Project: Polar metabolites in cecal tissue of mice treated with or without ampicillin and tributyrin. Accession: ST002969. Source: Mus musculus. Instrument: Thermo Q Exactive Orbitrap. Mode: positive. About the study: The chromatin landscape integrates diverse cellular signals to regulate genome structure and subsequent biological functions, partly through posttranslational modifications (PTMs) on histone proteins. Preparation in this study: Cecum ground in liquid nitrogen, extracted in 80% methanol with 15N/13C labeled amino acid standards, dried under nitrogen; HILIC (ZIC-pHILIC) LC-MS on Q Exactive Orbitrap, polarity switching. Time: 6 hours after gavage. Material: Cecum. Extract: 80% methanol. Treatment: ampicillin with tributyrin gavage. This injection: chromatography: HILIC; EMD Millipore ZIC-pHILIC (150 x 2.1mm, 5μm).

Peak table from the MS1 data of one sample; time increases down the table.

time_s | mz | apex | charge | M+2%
495 | 174.112 | 3.1e5 | - | -
495 | 115.086 | 1.7e5 | - | -
495 | 146.117 | 1.5e5 | - | -
495 | 231.134 | 1.4e5 | - | -
495 | 213.087 | 1.1e5 | - | -
496 | 485.119 | 1.8e5 | 1 | 5
497 | 219.134 | 3.2e5 | - | -
497 | 197.128 | 2.0e5 | - | -
497 | 311.040 | 1.6e5 | - | -
497 | 95.060 | 1.4e5 | - | -
497 | 137.098 | 1.3e5 | - | -
497 | 296.070 | 1.2e5 | - | -
499 | 72.975 | 5.0e5 | - | -
499 | 182.104 | 3.7e5 | - | -
499 | 128.070 | 2.6e5 | - | -
499 | 139.052 | 2.5e5 | - | -
499 | 274.139 | 1.8e5 | - | -
499 | 274.081 | 1.0e5 | - | -
499 | 67.029 | 1.0e5 | - | -
499 | 188.128 | 9.2e4 | - | -
499 | 119.035 | 8.1e4 | - | -
501 | 160.031 | 1.9e5 | - | -
501 | 55.029 | 1.7e5 | - | -
501 | 154.072 | 1.4e5 | - | -
501 | 408.186 | 1.2e5 | - | -
501 | 780.388 | 4.5e5 | 1 | 10
501 | 495.238 | 9.5e4 | 1 | -
503 | 295.066 | 8.1e5 | - | -
503 | 178.072 | 4.6e5 | - | -
503 | 72.976 | 4.2e5 | - | -
503 | 200.054 | 2.0e5 | - | -
503 | 236.150 | 9.6e4 | - | -
503 | 611.267 | 5.3e5 | 1 | 7
503 | 531.310 | 2.2e5 | 1 | -
505 | 195.080 | 2.4e5 | - | -
505 | 311.160 | 1.8e5 | - | -
505 | 169.061 | 1.4e5 | - | -
505 | 136.993 | 1.4e5 | - | -
505 | 325.161 | 1.3e5 | - | -
505 | 269.161 | 1.2e5 | - | -
505 | 208.064 | 1.0e5 | - | -
505 | 103.086 | 9.8e4 | - | -
505 | 178.086 | 7.8e4 | - | -
505 | 526.104 | 8.5e4 | - | -
507 | 307.151 | 3.2e5 | - | -
507 | 146.081 | 2.6e5 | - | -
507 | 149.082 | 2.3e5 | - | -
507 | 218.102 | 2.1e5 | - | -
507 | 160.097 | 1.8e5 | - | -
507 | 117.102 | 1.1e5 | - | -
507 | 661.138 | 1.0e5 | 1 | -
507 | 656.182 | 9.1e4 | 1 | -
509 | 166.072 | 5.2e5 | - | -
509 | 170.081 | 4.3e5 | - | -
509 | 189.123 | 4.0e5 | - | -
509 | 83.060 | 3.6e5 | - | -
509 | 112.087 | 1.8e5 | - | -
509 | 154.061 | 1.3e5 | - | -
509 | 142.086 | 1.1e5 | - | -
509 | 70.065 | 8.9e4 | - | -
509 | 541.074 | 3.1e5 | 1 | 8
509 | 525.100 | 3.0e5 | - | -
509 | 684.356 | 9.4e4 | - | -
509 | 496.304 | 9.1e4 | - | -
511 | 134.081 | 4.9e5 | - | -
511 | 200.128 | 3.9e5 | 1 | -
511 | 172.133 | 3.7e5 | - | -
511 | 195.088 | 2.0e5 | - | -
511 | 259.129 | 1.8e5 | - | -
511 | 338.341 | 1.6e5 | - | -
511 | 225.123 | 1.3e5 | - | -
511 | 156.077 | 1.2e5 | - | -
511 | 140.082 | 8.2e4 | - | -
511 | 122.081 | 7.8e4 | - | -
512 | 203.102 | 3.8e5 | - | -
512 | 395.202 | 3.4e5 | - | -
512 | 164.092 | 2.7e5 | - | -
512 | 210.076 | 2.5e5 | - | -
512 | 224.139 | 2.1e5 | - | -
512 | 219.170 | 9.3e4 | - | -
512 | 59.073 | 8.7e4 | - | -
513 | 653.171 | 2.1e5 | 1 | 8
513 | 606.182 | 1.2e5 | 1 | 10
514 | 200.176 | 4.0e5 | - | -
514 | 192.065 | 3.0e5 | - | -
514 | 114.055 | 2.8e5 | - | -
514 | 58.065 | 2.4e5 | - | -
514 | 160.133 | 1.3e5 | - | -
515 | 484.302 | 2.0e5 | 1 | 6
516 | 86.060 | 9.4e5 | 1 | -
516 | 207.080 | 6.4e5 | - | -
516 | 182.027 | 4.3e5 | - | -
516 | 168.065 | 3.4e5 | - | -
516 | 143.118 | 3.0e5 | - | -
516 | 155.118 | 1.6e5 | - | -
516 | 116.143 | 1.3e5 | - | -
516 | 148.060 | 1.2e5 | - | -
516 | 84.044 | 1.1e5 | - | -
516 | 862.444 | 1.3e5 | 1 | 13
518 | 150.076 | 8.9e4 | - | -
520 | 136.112 | 4.4e5 | - | -
520 | 164.074 | 1.5e5 | - | -
520 | 85.028 | 1.3e5 | - | -
522 | 139.123 | 7.4e5 | 1 | -
524 | 239.139 | 9.2e5 | 1 | -
524 | 100.075 | 5.4e5 | 1 | -
524 | 134.081 | 5.4e5 | - | -
524 | 106.086 | 4.3e5 | - | -
524 | 59.060 | 3.9e5 | - | -
524 | 72.975 | 2.9e5 | - | -
524 | 163.133 | 2.7e5 | - | -
524 | 186.076 | 2.0e5 | - | -
524 | 182.118 | 1.9e5 | - | -
524 | 130.050 | 1.8e5 | - | -
524 | 244.191 | 1.2e5 | - | -
524 | 116.107 | 1.0e5 | - | -
524 | 102.055 | 9.6e4 | - | -
524 | 231.112 | 9.2e4 | - | -
524 | 210.123 | 8.5e4 | - | -
524 | 155.107 | 8.3e4 | - | -
524 | 591.354 | 1.4e5 | 1 | -
526 | 136.112 | 7.8e5 | 1 | -
526 | 112.075 | 9.7e4 | - | -
526 | 304.150 | 7.8e4 | - | -
526 | 512.268 | 1.7e5 | 1 | -
526 | 439.186 | 1.5e5 | 1 | -
526 | 529.295 | 1.5e5 | 1 | -
526 | 497.263 | 9.7e4 | 2 | -
528 | 104.107 | 6.4e5 | - | -
528 | 102.091 | 1.6e5 | - | -
528 | 113.047 | 1.3e5 | - | -
528 | 192.069 | 9.0e4 | - | -
528 | 455.189 | 8.8e5 | 1 | 4
528 | 596.256 | 1.0e5 | 1 | -
529 | 132.065 | 9.2e5 | 1 | -
529 | 191.085 | 4.9e5 | - | -
529 | 158.081 | 4.6e5 | - | -
529 | 232.118 | 4.4e5 | - | -
529 | 212.103 | 2.8e5 | - | -
529 | 60.081 | 1.8e5 | - | -
529 | 245.059 | 1.4e5 | - | -
529 | 222.020 | 1.2e5 | - | -
530 | 439.357 | 7.8e4 | - | -
531 | 145.049 | 3.5e5 | - | -
531 | 58.064 | 2.9e5 | - | -
531 | 88.112 | 2.6e5 | - | -
531 | 150.077 | 2.3e5 | - | -
531 | 226.082 | 2.2e5 | - | -
531 | 186.060 | 2.2e5 | - | -
531 | 144.065 | 1.8e5 | - | -
531 | 206.045 | 1.3e5 | - | -
531 | 182.081 | 1.3e5 | - | -
531 | 96.044 | 9.7e4 | - | -
533 | 130.086 | 5.8e5 | - | -
533 | 59.073 | 5.2e5 | - | -
533 | 260.160 | 3.4e5 | - | -
533 | 287.127 | 2.2e5 | - | -
533 | 129.066 | 1.9e5 | - | -
533 | 186.112 | 1.8e5 | - | -
533 | 191.164 | 1.6e5 | - | -
533 | 226.180 | 1.2e5 | - | -
534 | 501.208 | 1.6e5 | - | -
535 | 100.112 | 9.9e5 | - | -
535 | 88.021 | 6.1e5 | - | -
535 | 157.170 | 2.6e5 | - | -
535 | 434.196 | 2.2e5 | - | -
535 | 185.067 | 1.8e5 | - | -
535 | 115.123 | 1.7e5 | - | -
535 | 191.111 | 1.5e5 | - | -
535 | 88.050 | 9.0e4 | - | -
537 | 138.034 | 8.3e5 | - | -
537 | 144.982 | 4.9e5 | - | -
537 | 276.196 | 3.5e5 | - | -
537 | 246.109 | 2.0e5 | - | -
537 | 313.139 | 1.9e5 | - | -
537 | 258.108 | 1.9e5 | - | -
537 | 129.138 | 1.6e5 | - | -
537 | 120.065 | 1.1e5 | - | -
537 | 187.108 | 1.1e5 | - | -
537 | 144.048 | 1.1e5 | - | -
537 | 174.076 | 8.0e4 | - | -
539 | 159.113 | 6.8e5 | - | -
539 | 297.144 | 6.4e5 | 1 | -
539 | 214.091 | 3.7e5 | - | -
539 | 116.070 | 3.6e5 | - | -
539 | 162.076 | 3.0e5 | - | -
539 | 146.980 | 2.6e5 | - | -
539 | 349.143 | 2.6e5 | - | -
539 | 103.054 | 2.4e5 | - | -
539 | 204.216 | 1.5e5 | - | -
539 | 126.066 | 1.3e5 | - | -
539 | 286.140 | 9.8e4 | - | -
539 | 478.240 | 1.2e5 | - | -
541 | 134.117 | 4.6e5 | - | -
541 | 172.097 | 3.8e5 | - | -
541 | 173.092 | 3.4e5 | - | -
541 | 250.051 | 2.8e5 | - | -
541 | 234.077 | 2.6e5 | - | -
541 | 242.158 | 2.4e5 | - | -
541 | 152.070 | 2.3e5 | - | -
541 | 294.155 | 2.0e5 | - | -
541 | 217.118 | 1.8e5 | - | -
541 | 246.145 | 1.1e5 | - | -
543 | 162.112 | 7.3e5 | - | -
543 | 216.098 | 6.1e5 | - | -
543 | 207.113 | 5.1e5 | - | -
543 | 168.090 | 2.9e5 | - | -
543 | 245.149 | 2.7e5 | - | -
543 | 839.462 | 3.1e5 | 1 | -
543 | 839.663 | 2.6e5 | - | -
543 | 839.262 | 2.3e5 | 1 | -
543 | 839.863 | 1.9e5 | - | -
543 | 661.404 | 1.2e5 | 1 | -
543 | 458.196 | 1.0e5 | 1 | -
543 | 512.322 | 9.8e4 | 1 | -
543 | 699.720 | 7.9e4 | 3 | -
545 | 118.122 | 7.7e5 | - | -
545 | 190.086 | 5.2e5 | - | -
545 | 107.049 | 2.3e5 | - | -
545 | 189.123 | 1.9e5 | - | -
545 | 118.127 | 1.7e5 | - | -
545 | 498.260 | 1.2e5 | 1 | -
545 | 839.061 | 1.1e5 | 1 | -
545 | 507.114 | 9.6e4 | 1 | -
547 | 103.054 | 6.8e5 | - | -
547 | 604.327 | 2.1e5 | - | -
548 | 167.083 | 3.2e5 | - | -
549 | 587.158 | 4.3e5 | 1 | 7
549 | 603.132 | 1.7e5 | 1 | 10
550 | 149.060 | 6.3e5 | - | -
550 | 60.081 | 5.6e5 | - | -
550 | 131.049 | 4.0e5 | - | -
552 | 145.049 | 7.3e5 | - | -
552 | 407.240 | 2.8e5 | - | -
552 | 71.872 | 1.8e5 | - | -
553 | 572.234 | 2.4e5 | 1 | 8
554 | 204.028 | 3.9e5 | - | -
554 | 288.192 | 3.1e5 | - | -
556 | 102.091 | 6.2e5 | - | -
556 | 118.044 | 2.9e5 | - | -
556 | 610.360 | 2.6e5 | 1 | 8
558 | 147.115 | 4.7e5 | - | -
562 | 128.070 | 1.9e5 | - | -
562 | 565.177 | 7.7e5 | 1 | 6
562 | 538.250 | 2.1e5 | 1 | -
564 | 370.233 | 3.4e5 | - | -
564 | 227.138 | 1.4e5 | - | -
564 | 124.087 | 1.2e5 | - | -
565 | 104.107 | 5.0e5 | - | -
565 | 132.065 | 2.6e5 | - | -
565 | 242.100 | 2.3e5 | - | -
565 | 250.051 | 1.8e5 | - | -
565 | 180.146 | 1.5e5 | - | -
566 | 839.462 | 3.1e5 | 1 | -
566 | 839.261 | 2.2e5 | 1 | -
566 | 839.862 | 1.7e5 | - | -
566 | 602.311 | 1.7e5 | 1 | -
566 | 839.061 | 1.1e5 | - | -
566 | 852.390 | 1.1e5 | 1 | 16
566 | 520.274 | 1.0e5 | 1 | -
566 | 770.250 | 8.3e4 | 1 | 22
567 | 90.055 | 9.4e5 | - | -
567 | 138.116 | 8.4e5 | - | -
567 | 133.099 | 7.5e5 | - | -
567 | 186.112 | 6.6e5 | - | -
567 | 245.149 | 2.7e5 | - | -
567 | 351.176 | 1.7e5 | - | -
567 | 57.021 | 1.1e5 | - | -
568 | 727.350 | 9.3e5 | 1 | 12
568 | 839.662 | 2.9e5 | - | -
568 | 858.444 | 2.9e5 | 1 | 20
568 | 647.394 | 2.9e5 | 1 | 9
568 | 610.266 | 1.2e5 | 1 | -
568 | 629.383 | 1.0e5 | 1 | -
568 | 840.063 | 9.6e4 | - | -
568 | 456.236 | 9.3e4 | 1 | -
568 | 740.240 | 8.5e4 | 1 | -
568 | 734.367 | 7.8e4 | 1 | -
569 | 202.118 | 9.2e5 | - | -
569 | 74.096 | 2.5e5 | - | -
569 | 202.107 | 2.2e5 | - | -
569 | 242.158 | 1.7e5 | - | -
569 | 358.197 | 1.5e5 | - | -
569 | 498.289 | 3.5e5 | - | -
571 | 194.129 | 4.5e5 | - | -
571 | 175.108 | 1.3e5 | - | -
571 | 468.249 | 2.0e5 | 1 | 8
571 | 516.299 | 8.3e4 | 1 | -
573 | 145.119 | 4.1e5 | - | -
573 | 83.060 | 3.1e5 | - | -
573 | 132.066 | 2.5e5 | - | -
573 | 99.055 | 1.6e5 | - | -
573 | 175.071 | 1.4e5 | - | -
573 | 203.103 | 1.4e5 | - | -
573 | 289.231 | 1.2e5 | - | -
573 | 134.117 | 1.2e5 | - | -
573 | 112.087 | 1.2e5 | - | -
573 | 195.123 | 1.1e5 | - | -
573 | 123.093 | 1.1e5 | - | -
573 | 217.154 | 8.7e4 | - | -
573 | 462.267 | 3.9e5 | 1 | 5
573 | 533.326 | 3.7e5 | 1 | -
575 | 300.120 | 2.8e5 | - | -
575 | 218.138 | 1.9e5 | - | -
575 | 212.139 | 1.8e5 | - | -
575 | 195.088 | 1.2e5 | - | -
575 | 200.092 | 1.2e5 | - | -
575 | 89.079 | 1.0e5 | - | -
575 | 480.278 | 4.0e5 | 1 | 3
575 | 515.355 | 1.8e5 | 1 | 6
575 | 615.180 | 1.1e5 | 1 | 15
575 | 864.336 | 1.1e5 | 1 | 22
575 | 499.292 | 1.0e5 | - | -
577 | 94.065 | 6.7e5 | - | -
577 | 182.056 | 1.3e5 | - | -
577 | 139.046 | 1.0e5 | - | -
577 | 178.123 | 9.5e4 | - | -
577 | 103.131 | 8.9e4 | - | -
577 | 148.097 | 8.5e4 | - | -
577 | 227.139 | 8.2e4 | - | -
577 | 168.096 | 8.2e4 | - | -
577 | 482.235 | 1.2e5 | 1 | -
578 | 86.060 | 9.0e5 | 1 | -
578 | 183.106 | 1.2e5 | - | -
578 | 383.148 | 1.2e5 | - | -
578 | 188.128 | 1.1e5 | - | -
579 | 480.176 | 1.4e5 | - | -
580 | 286.140 | 6.0e5 | - | -
580 | 372.151 | 5.4e5 | - | -
580 | 288.228 | 5.3e5 | - | -
580 | 147.065 | 4.1e5 | - | -
580 | 119.070 | 3.8e5 | - | -
580 | 270.085 | 3.4e5 | - | -
580 | 103.039 | 2.8e5 | - | -
580 | 395.202 | 1.9e5 | - | -
580 | 191.111 | 1.9e5 | - | -
580 | 322.106 | 1.9e5 | - | -
580 | 415.171 | 1.7e5 | - | -
580 | 125.107 | 1.4e5 | - | -
580 | 214.099 | 1.2e5 | - | -
580 | 192.050 | 1.1e5 | - | -
580 | 89.060 | 1.1e5 | - | -
580 | 133.072 | 1.1e5 | - | -
580 | 116.107 | 8.7e4 | - | -
582 | 291.070 | 6.5e5 | 1 | -
582 | 69.070 | 6.4e5 | - | -
582 | 400.182 | 5.4e5 | 1 | -
582 | 255.134 | 3.7e5 | - | -
582 | 146.081 | 2.3e5 | - | -
582 | 142.086 | 2.1e5 | - | -
582 | 178.072 | 2.1e5 | - | -
582 | 100.050 | 1.9e5 | - | -
582 | 263.124 | 1.1e5 | - | -
582 | 144.048 | 1.0e5 | - | -
582 | 174.076 | 9.4e4 | - | -
582 | 338.341 | 9.2e4 | - | -
582 | 523.215 | 1.1e5 | 1 | -
582 | 500.249 | 1.0e5 | 1 | -
584 | 152.057 | 1.0e6 | - | -
584 | 268.104 | 7.3e5 | - | -
584 | 249.152 | 6.3e5 | - | -
584 | 237.123 | 2.2e5 | - | -
584 | 228.196 | 1.1e5 | - | -
584 | 234.134 | 9.3e4 | - | -
584 | 252.144 | 9.1e4 | - | -
584 | 226.118 | 8.3e4 | - | -
584 | 245.113 | 8.2e4 | - | -
584 | 575.125 | 4.9e5 | 1 | 9
584 | 597.854 | 1.0e5 | 2 | -
586 | 157.170 | 2.6e5 | - | -
586 | 199.063 | 2.6e5 | - | -
586 | 95.060 | 1.1e5 | - | -
586 | 442.164 | 2.1e5 | 1 | -
586 | 706.333 | 9.7e4 | - | -
588 | 307.044 | 9.9e5 | 1 | -
588 | 209.092 | 3.6e5 | - | -
588 | 132.052 | 1.6e5 | - | -
588 | 238.074 | 1.2e5 | - | -
590 | 167.093 | 9.2e5 | - | -
590 | 303.155 | 5.9e5 | 1 | -
590 | 174.124 | 3.9e5 | - | -
590 | 178.053 | 3.5e5 | - | -
590 | 87.093 | 3.0e5 | - | -
590 | 80.049 | 1.9e5 | - | -
590 | 180.146 | 1.6e5 | - | -
590 | 161.165 | 1.4e5 | - | -
590 | 305.124 | 1.1e5 | - | -
590 | 182.060 | 1.1e5 | - | -
590 | 55.054 | 9.4e4 | - | -
590 | 143.118 | 8.8e4 | - | -
591 | 72.976 | 7.6e5 | - | -
591 | 212.104 | 6.5e5 | - | -
591 | 143.154 | 4.2e5 | - | -
591 | 171.076 | 3.0e5 | - | -
591 | 381.187 | 2.7e5 | - | -
591 | 74.087 | 1.2e5 | - | -
592 | 618.306 | 3.1e5 | 1 | 8
593 | 133.099 | 8.2e5 | - | -
593 | 258.108 | 5.2e5 | - | -
593 | 126.066 | 2.7e5 | - | -
